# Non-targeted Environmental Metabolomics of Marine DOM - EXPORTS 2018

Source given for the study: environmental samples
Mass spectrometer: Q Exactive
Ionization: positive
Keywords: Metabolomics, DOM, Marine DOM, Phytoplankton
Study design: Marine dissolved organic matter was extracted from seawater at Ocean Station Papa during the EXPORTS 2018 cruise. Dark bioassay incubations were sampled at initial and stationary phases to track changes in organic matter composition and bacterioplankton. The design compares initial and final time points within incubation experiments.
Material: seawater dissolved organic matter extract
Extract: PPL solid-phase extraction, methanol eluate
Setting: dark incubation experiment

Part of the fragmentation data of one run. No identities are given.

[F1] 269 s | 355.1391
INTENSE (above 30% of base peak): 89.060, 99.080, 133.086, 189.091, 203.106, 210.149, 231.101, 245.117, 249.112, 263.127, 273.112, 277.107, 291.123, 309.134, 319.117, 319.155, 337.129, 355.136
MODERATE (5-30%): 145.101, 147.080, 173.096, 175.075, 182.154, 187.112, 217.087, 217.123, 259.097, 301.109

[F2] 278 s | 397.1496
INTENSE (above 30% of base peak): 315.123, 333.134, 351.144, 361.126, 379.137, 397.147
MODERATE (5-30%): 157.101, 171.117, 173.096, 203.107, 215.107, 217.122, 227.107, 231.101, 241.123, 243.138, 245.118, 255.102, 269.118, 273.112, 287.128, 291.124, 301.107, 315.159, 319.119, 343.119, 362.125, 380.134

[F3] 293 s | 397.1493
INTENSE (above 30% of base peak): 315.123, 333.134, 379.136, 397.146
MODERATE (5-30%): 109.065, 157.101, 161.096, 171.117, 173.096, 189.091, 213.092, 227.107, 229.124, 245.118, 255.102, 259.133, 273.112, 287.128, 301.108, 301.144, 305.139, 315.159, 319.117, 351.145, 361.125, 361.167, 362.125, 379.184

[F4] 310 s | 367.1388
INTENSE (above 30% of base peak): 367.136
MODERATE (5-30%): 128.071, 157.101, 171.117, 176.007, 187.112, 201.091, 203.107, 215.107, 229.123, 243.102, 243.138, 257.117, 257.154, 271.132, 275.128, 285.113, 285.149, 289.109, 303.123, 303.159, 313.143, 318.069, 321.133, 331.117, 331.154, 349.128, 349.166

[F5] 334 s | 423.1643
INTENSE (above 30% of base peak): 423.162
MODERATE (5-30%): 81.070, 83.049, 109.064, 121.065, 147.081, 161.096, 183.117, 189.091, 229.122, 243.101, 271.132, 281.116, 285.111, 299.127, 313.143, 327.122, 331.154, 341.136, 341.174, 345.132, 359.149, 362.233, 377.158, 387.138, 387.188, 405.150, 405.193

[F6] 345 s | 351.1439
INTENSE (above 30% of base peak): 351.142
MODERATE (5-30%): 145.101, 157.101, 159.117, 171.117, 187.112, 189.090, 199.112, 213.128, 217.122, 227.107, 231.138, 241.122, 245.117, 259.133, 269.119, 273.114, 273.146, 287.128, 287.164, 291.122, 293.137, 305.138, 315.122, 315.160, 319.117, 333.133, 333.170

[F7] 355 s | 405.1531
INTENSE (above 30% of base peak): 405.152
MODERATE (5-30%): 267.138, 299.129, 323.165, 327.159, 341.138, 341.175, 359.149, 359.186, 387.137, 387.189
FAINT (below 5%): 107.086, 109.065, 157.101, 171.117, 227.107, 241.122, 253.123, 269.154, 281.153, 285.113, 285.149, 313.143, 343.153, 345.171, 361.164, 369.170, 387.232

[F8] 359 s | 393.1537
INTENSE (above 30% of base peak): 393.152
MODERATE (5-30%): 157.102, 171.117, 183.116, 185.096, 203.106, 213.128, 227.107, 241.123, 243.139, 255.138, 269.118, 269.153, 283.133, 285.148, 287.131, 301.143, 311.128, 315.123, 315.159, 329.143, 329.175, 333.135, 347.148, 357.130, 357.170, 375.139, 375.186

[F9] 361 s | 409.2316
INTENSE (above 30% of base peak): 409.231
FAINT (below 5%): 83.049, 137.096, 161.096, 177.091, 185.096, 189.091, 199.112, 239.143, 257.117, 263.018, 271.133, 281.223, 285.148, 299.128, 299.164, 303.159, 313.143, 317.139, 327.160, 331.045, 331.155, 345.133, 345.170, 355.154, 373.164, 391.129, 391.178

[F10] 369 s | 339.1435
INTENSE (above 30% of base peak): 321.133, 321.170, 339.141
MODERATE (5-30%): 107.086, 110.060, 119.086, 145.101, 157.101, 159.117, 173.096, 173.132, 180.138, 187.112, 191.107, 201.091, 215.107, 229.122, 233.116, 243.102, 247.132, 249.110, 257.153, 261.113, 275.131, 275.164, 279.122, 293.139, 303.159

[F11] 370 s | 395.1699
INTENSE (above 30% of base peak): 377.158, 395.167
MODERATE (5-30%): 95.086, 107.085, 157.101, 159.117, 161.096, 171.116, 173.096, 175.112, 177.091, 203.106, 215.108, 243.139, 253.123, 257.118, 257.153, 271.133, 285.148, 289.143, 297.184, 299.128, 313.143, 317.138, 331.153, 335.148, 349.165, 359.149

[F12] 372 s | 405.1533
INTENSE (above 30% of base peak): 405.151
MODERATE (5-30%): 189.968, 260.047, 281.154, 327.160, 341.137, 341.175, 359.148, 359.186, 361.162, 369.169, 387.137, 387.187
FAINT (below 5%): 81.070, 93.070, 107.086, 109.065, 123.081, 161.096, 173.096, 209.133, 239.106, 295.169, 299.128, 313.144, 323.164, 327.122, 373.127

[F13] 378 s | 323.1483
INTENSE (above 30% of base peak): 323.147
MODERATE (5-30%): 107.085, 119.085, 133.101, 157.101, 159.117, 161.096, 171.117, 173.133, 175.111, 185.132, 199.112, 201.127, 203.107, 217.122, 231.138, 235.132, 241.123, 245.118, 259.133, 259.170, 263.128, 265.104, 277.143, 287.128, 287.164, 305.138, 305.175

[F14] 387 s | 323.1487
INTENSE (above 30% of base peak): 323.147
MODERATE (5-30%): 109.065, 111.044, 119.085, 133.101, 135.081, 145.101, 147.080, 159.117, 161.096, 171.117, 177.091, 203.107, 205.122, 217.122, 231.138, 235.133, 245.117, 245.153, 247.133, 259.134, 259.170, 263.127, 277.143, 287.127, 287.164, 305.138, 305.175

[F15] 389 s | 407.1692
INTENSE (above 30% of base peak): 407.167
MODERATE (5-30%): 107.086, 133.101, 135.081, 147.080, 167.107, 171.117, 177.091, 199.112, 227.107, 269.117, 269.153, 283.133, 283.170, 297.149, 301.144, 325.179, 329.138, 343.153, 343.191, 347.149, 353.177, 361.165, 371.148, 371.185, 375.144, 389.151, 389.203

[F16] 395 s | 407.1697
INTENSE (above 30% of base peak): 407.167
MODERATE (5-30%): 95.049, 98.096, 119.085, 121.065, 145.101, 159.117, 171.117, 197.132, 226.144, 241.122, 255.138, 269.153, 297.148, 301.143, 315.158, 325.180, 329.138, 343.155, 343.191, 345.169, 347.149, 361.165, 371.148, 371.185, 375.141, 389.154, 389.204

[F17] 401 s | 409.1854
INTENSE (above 30% of base peak): 391.177, 409.190
MODERATE (5-30%): 107.086, 109.065, 119.086, 121.101, 123.080, 157.102, 171.117, 173.096, 175.112, 189.091, 229.123, 237.110, 239.143, 267.138, 271.132, 271.168, 285.149, 303.160, 313.144, 327.159, 331.155, 345.170, 363.181, 373.166, 377.160, 392.176

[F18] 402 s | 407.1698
INTENSE (above 30% of base peak): 407.167
MODERATE (5-30%): 107.086, 109.065, 119.085, 121.101, 123.080, 145.101, 157.101, 159.081, 159.117, 171.117, 199.112, 203.106, 255.138, 283.134, 297.148, 297.184, 325.142, 325.180, 329.138, 343.155, 343.186, 361.164, 371.148, 371.189, 375.143, 389.153, 389.203

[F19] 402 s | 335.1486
INTENSE (above 30% of base peak): 335.147
MODERATE (5-30%): 100.112, 107.086, 109.065, 157.101, 159.118, 170.154, 171.117, 173.097, 173.133, 185.132, 201.127, 207.099, 210.149, 211.113, 215.106, 229.122, 243.138, 257.117, 257.154, 271.134, 271.167, 289.143, 289.179, 299.127, 299.164, 317.138, 317.175

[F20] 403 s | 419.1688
INTENSE (above 30% of base peak): 419.165
MODERATE (5-30%): 95.049, 98.097, 121.101, 123.042, 226.144, 240.160, 260.184, 374.250, 383.182, 387.140, 401.153, 401.196
FAINT (below 5%): 97.064, 107.085, 119.085, 123.080, 133.101, 137.057, 157.100, 159.080, 228.158, 327.158, 355.188, 357.164, 359.148, 373.160, 375.175

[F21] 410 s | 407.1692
INTENSE (above 30% of base peak): 407.167
MODERATE (5-30%): 81.070, 83.049, 95.086, 107.086, 109.065, 123.080, 145.101, 147.080, 157.102, 161.096, 173.096, 211.112, 243.139, 269.154, 283.133, 283.169, 311.165, 325.179, 329.174, 343.153, 345.169, 361.163, 361.202, 371.187, 375.142, 389.154, 389.197

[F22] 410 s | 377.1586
INTENSE (above 30% of base peak): 377.157
MODERATE (5-30%): 123.081, 157.101, 183.117, 239.143, 253.122, 271.135, 285.149, 299.164, 313.143, 313.180, 331.154, 331.192, 341.138, 341.175, 345.131, 359.146, 359.186
FAINT (below 5%): 93.070, 107.085, 109.065, 119.086, 159.117, 161.096, 229.122, 267.137, 271.169, 281.153

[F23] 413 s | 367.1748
INTENSE (above 30% of base peak): 367.173
MODERATE (5-30%): 109.065, 119.085, 123.042, 123.080, 159.117, 163.075, 173.097, 177.091, 201.127, 215.106, 229.122, 237.110, 243.138, 257.152, 261.148, 271.133, 275.128, 285.148, 289.143, 293.137, 303.159, 321.171, 331.154, 332.157, 349.168, 349.218, 350.168

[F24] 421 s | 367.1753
INTENSE (above 30% of base peak): 331.197, 367.178
MODERATE (5-30%): 107.086, 109.065, 123.042, 123.080, 159.117, 161.096, 171.117, 173.133, 177.091, 179.069, 187.112, 225.128, 229.122, 237.109, 243.137, 247.133, 261.149, 271.133, 285.149, 289.144, 303.160, 307.153, 331.154, 332.157, 349.165, 350.166

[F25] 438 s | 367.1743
INTENSE (above 30% of base peak): 123.042, 367.176
MODERATE (5-30%): 95.049, 107.085, 109.065, 119.085, 121.063, 123.080, 137.058, 159.117, 161.096, 171.117, 179.069, 237.110, 243.138, 247.133, 257.154, 285.149, 289.142, 293.136, 303.159, 307.154, 321.172, 331.154, 335.149, 349.164, 349.202, 350.166

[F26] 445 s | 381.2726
INTENSE (above 30% of base peak): 381.272
MODERATE (5-30%): 107.085, 109.065, 119.085, 121.101, 135.080, 137.059, 147.080, 157.101, 209.079, 257.153, 285.148, 303.159, 317.175, 321.167, 335.185, 345.171, 346.174, 363.180, 364.184
FAINT (below 5%): 95.086, 123.080, 145.101, 193.084, 197.132, 237.109, 243.138, 271.169

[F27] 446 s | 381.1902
INTENSE (above 30% of base peak): 381.195
MODERATE (5-30%): 95.086, 97.065, 109.065, 119.086, 123.042, 123.080, 137.059, 145.101, 161.096, 171.117, 173.097, 209.078, 243.138, 257.154, 271.170, 275.164, 285.149, 299.164, 303.159, 317.174, 321.169, 335.184, 345.171, 346.173, 349.127, 363.181, 364.182

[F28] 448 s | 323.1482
INTENSE (above 30% of base peak): 323.146
MODERATE (5-30%): 83.049, 93.070, 95.086, 99.044, 107.086, 109.065, 119.085, 121.101, 123.081, 155.107, 157.101, 159.117, 175.111, 177.091, 203.107, 217.123, 231.103, 231.138, 235.131, 245.118, 245.155, 259.169, 265.105, 277.143, 287.164, 305.138, 305.174

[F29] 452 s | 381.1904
INTENSE (above 30% of base peak): 381.193
MODERATE (5-30%): 93.070, 99.044, 109.065, 111.081, 119.086, 121.101, 123.042, 123.080, 165.091, 179.105, 187.111, 191.107, 193.084, 209.078, 243.137, 257.154, 275.164, 285.148, 299.163, 303.159, 317.175, 345.170, 346.172, 349.127, 349.165, 363.180, 364.184

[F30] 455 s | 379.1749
INTENSE (above 30% of base peak): 379.172
MODERATE (5-30%): 109.065, 119.086, 121.101, 133.101, 145.101, 157.101, 161.096, 171.117, 198.149, 199.111, 213.128, 241.123, 255.138, 269.153, 273.148, 287.165, 301.144, 315.159, 315.195, 319.153, 333.170, 343.154, 343.191, 361.162, 361.203, 362.166, 362.204

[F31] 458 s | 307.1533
INTENSE (above 30% of base peak): 307.152
MODERATE (5-30%): 93.070, 95.085, 107.086, 109.065, 119.085, 121.101, 123.080, 133.101, 145.101, 149.096, 157.101, 159.117, 173.096, 173.133, 187.112, 193.085, 201.127, 229.122, 243.140, 247.131, 249.110, 261.148, 261.185, 271.169, 275.128, 289.143, 289.180

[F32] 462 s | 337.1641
INTENSE (above 30% of base peak): 337.163
MODERATE (5-30%): 95.086, 97.029, 107.086, 109.065, 119.086, 123.080, 133.101, 143.085, 145.101, 151.075, 159.117, 171.117, 175.111, 189.127, 213.127, 231.138, 235.133, 245.153, 259.132, 273.148, 273.182, 291.159, 301.143, 301.179, 305.139, 319.158, 319.185

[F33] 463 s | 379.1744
INTENSE (above 30% of base peak): 379.172
MODERATE (5-30%): 95.085, 119.086, 121.065, 121.101, 123.081, 139.075, 159.080, 159.116, 171.117, 175.111, 177.090, 185.096, 185.133, 213.128, 255.138, 273.149, 287.164, 301.142, 315.159, 315.195, 319.153, 333.169, 343.191, 347.147, 361.164, 361.202, 362.167

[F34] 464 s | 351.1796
INTENSE (above 30% of base peak): 351.178
MODERATE (5-30%): 95.086, 105.070, 107.086, 109.065, 119.086, 121.101, 123.042, 155.107, 157.101, 159.117, 217.122, 227.143, 231.138, 233.115, 235.095, 245.154, 259.170, 273.149, 277.143, 287.164, 291.158, 293.137, 305.174, 315.159, 315.196, 333.169, 333.207

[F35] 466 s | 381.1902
INTENSE (above 30% of base peak): 346.173, 364.184, 381.195
MODERATE (5-30%): 83.049, 95.086, 97.065, 107.086, 109.065, 109.101, 121.101, 123.042, 123.080, 133.101, 135.081, 139.075, 147.080, 177.090, 193.084, 195.100, 209.078, 275.164, 285.148, 303.160, 318.176, 335.187, 345.168, 349.164, 363.178

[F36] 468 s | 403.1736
INTENSE (above 30% of base peak): 403.170
MODERATE (5-30%): 123.041, 385.201
FAINT (below 5%): 81.070, 95.085, 97.064, 105.070, 107.085, 109.064, 109.101, 123.080, 133.101, 145.100, 157.100, 173.096, 195.116, 197.078, 199.111, 211.111, 239.143, 251.144, 311.164, 339.194, 343.153, 359.181, 367.152, 371.146, 385.161

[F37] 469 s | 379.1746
INTENSE (above 30% of base peak): 379.172
MODERATE (5-30%): 83.049, 93.070, 95.086, 97.065, 99.044, 107.086, 119.085, 121.101, 123.080, 133.101, 161.096, 173.096, 177.091, 183.117, 213.127, 231.137, 255.139, 283.168, 301.143, 315.194, 319.153, 329.174, 333.169, 343.191, 347.147, 361.163, 361.201

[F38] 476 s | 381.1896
INTENSE (above 30% of base peak): 209.079, 381.195
MODERATE (5-30%): 95.086, 97.065, 109.065, 109.101, 121.101, 123.042, 123.080, 157.101, 161.096, 177.090, 193.084, 229.123, 235.132, 237.110, 243.138, 261.148, 285.146, 289.145, 303.158, 317.176, 321.170, 323.147, 345.169, 346.175, 363.180, 364.184

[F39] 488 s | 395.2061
INTENSE (above 30% of base peak): 395.209
MODERATE (5-30%): 83.049, 95.086, 105.070, 107.086, 109.065, 109.101, 119.086, 121.101, 123.042, 123.080, 135.081, 161.096, 181.084, 205.084, 207.101, 209.078, 223.095, 237.110, 299.164, 303.159, 313.179, 317.174, 346.171, 359.185, 360.187, 377.195, 378.197
